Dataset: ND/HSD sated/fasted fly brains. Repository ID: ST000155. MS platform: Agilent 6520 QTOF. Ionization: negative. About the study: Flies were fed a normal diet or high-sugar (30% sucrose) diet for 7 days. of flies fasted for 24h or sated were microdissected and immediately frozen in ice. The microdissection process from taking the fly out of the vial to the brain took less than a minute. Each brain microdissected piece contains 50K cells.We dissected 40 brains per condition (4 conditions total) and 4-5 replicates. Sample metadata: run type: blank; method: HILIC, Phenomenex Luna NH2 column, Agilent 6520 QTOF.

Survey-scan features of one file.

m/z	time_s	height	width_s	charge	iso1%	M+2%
807.992	1177	7.9e2	63	-	-	-
283.262	1177	7.4e2	41	-	-	-
1062.022	1177	7.4e2	3	-	-	-
416.963	1177	6.1e2	16	-	-	-
1031.982	1177	5.9e2	40	-	-	-
435.086	1178	6.4e2	25	-	-	-
115.076	1178	6.0e2	18	-	-	-
176.934	1179	8.4e2	19	-	-	-
314.889	1179	7.2e2	12	-	-	-
254.909	1180	8.6e2	21	-	-	-
78.959	1180	6.0e2	34	-	-	-
358.885	1180	5.4e2	8	-	-	-
350.857	1182	9.0e2	7	-	-	-
143.012	1183	1.2e3	20	-	-	-
254.956	1183	6.2e2	20	-	-	-
1086.021	1183	6.1e2	21	-	-	-
285.100	1184	9.2e2	10	-	-	-
468.846	1184	5.6e2	10	-	-	-
122.133	1185	7.8e2	26	-	-	-
284.977	1185	7.5e2	16	-	-	-
376.937	1186	8.4e2	20	-	-	-
175.949	1186	7.5e2	11	-	-	-
193.054	1186	6.0e2	15	-	-	-
334.871	1187	5.5e2	13	-	-	-
350.851	1188	1.0e3	10	-	-	-
360.965	1188	9.0e2	20	-	-	-
450.838	1188	6.2e2	14	-	-	-
176.939	1189	1.1e3	9	-	-	-
369.000	1189	1.0e3	15	-	-	-
166.139	1189	7.4e2	18	-	-	-
338.888	1191	1.0e3	5	-	-	-
272.875	1192	1.3e3	12	-	-	-
59.015	1192	9.6e2	62	-	-	-
168.027	1192	5.7e2	20	-	-	-
176.978	1193	9.0e2	7	-	-	-
256.895	1193	6.9e2	17	-	-	-
168.962	1193	5.7e2	14	-	-	-
435.082	1195	8.0e2	12	-	-	-
138.939	1196	9.0e2	15	-	-	-
138.936	1197	1.0e3	18	-	-	-
313.896	1197	8.4e2	9	-	-	-
468.844	1197	8.2e2	47	-	-	-
175.954	1197	7.5e2	11	-	-	-
391.863	1198	5.8e2	10	-	-	-
236.911	1199	7.7e2	27	-	-	-
283.265	1199	6.8e2	20	-	-	-
176.936	1200	1.3e3	8	-	-	-
143.108	1201	9.8e2	101	-	-	-
313.892	1201	8.8e2	26	-	-	-
388.031	1201	8.5e2	10	-	-	-
364.981	1201	7.7e2	44	-	-	-
536.800	1201	6.6e2	5	-	-	-
426.882	1201	5.7e2	11	-	-	-
956.975	1202	1.1e3	29	-	-	-
387.031	1202	9.2e2	6	-	-	-
380.901	1202	7.6e2	11	-	-	-
270.927	1202	6.3e2	7	-	-	-
807.989	1202	5.7e2	84	-	-	-
706.997	1202	5.5e2	18	-	-	-
285.099	1203	7.6e2	30	-	-	-
552.820	1203	6.7e2	10	-	-	-
432.828	1204	1.1e3	105	-	-	-
176.980	1204	7.9e2	13	-	-	-
193.052	1204	7.6e2	21	-	-	-
450.833	1205	8.2e2	60	-	-	-
198.952	1205	8.1e2	17	-	-	-
332.890	1205	6.4e2	20	-	-	-
116.997	1205	5.7e2	4	-	-	-
354.852	1206	1.1e3	13	-	-	-
517.853	1206	8.1e2	14	-	-	-
416.869	1206	7.3e2	11	-	-	-
306.077	1207	9.7e2	18	-	-	-
408.876	1207	9.2e2	39	-	-	-
233.044	1207	7.5e2	15	-	-	-
486.851	1207	6.7e2	22	-	-	-
983.998	1208	9.8e2	110	-	-	-
314.888	1208	9.4e2	20	-	-	-
235.916	1208	7.2e2	23	-	-	-
253.017	1208	7.0e2	13	-	-	-
358.880	1209	8.2e2	26	-	-	-
519.850	1209	6.4e2	15	-	-	-
392.864	1209	5.8e2	39	-	-	-
552.815	1211	1.1e3	9	-	-	-
415.871	1211	8.0e2	9	-	-	-
283.262	1212	7.9e2	27	-	-	-
253.021	1212	7.6e2	7	-	-	-
248.973	1213	1.3e3	69	-	-	-
174.059	1213	8.9e2	113	-	-	-
212.914	1213	8.5e2	17	-	-	-
520.844	1213	7.0e2	19	-	-	-
441.874	1213	6.8e2	20	-	-	-
235.914	1213	6.7e2	15	-	-	-
553.810	1213	5.5e2	18	-	-	-
533.808	1214	8.8e2	14	-	-	-
285.051	1214	7.4e2	14	-	-	-
275.881	1214	6.3e2	9	-	-	-
612.788	1215	9.3e2	30	-	-	-
295.881	1215	6.3e2	8	-	-	-
428.840	1216	1.1e3	16	-	-	-
98.952	1216	1.1e3	55	-	-	-
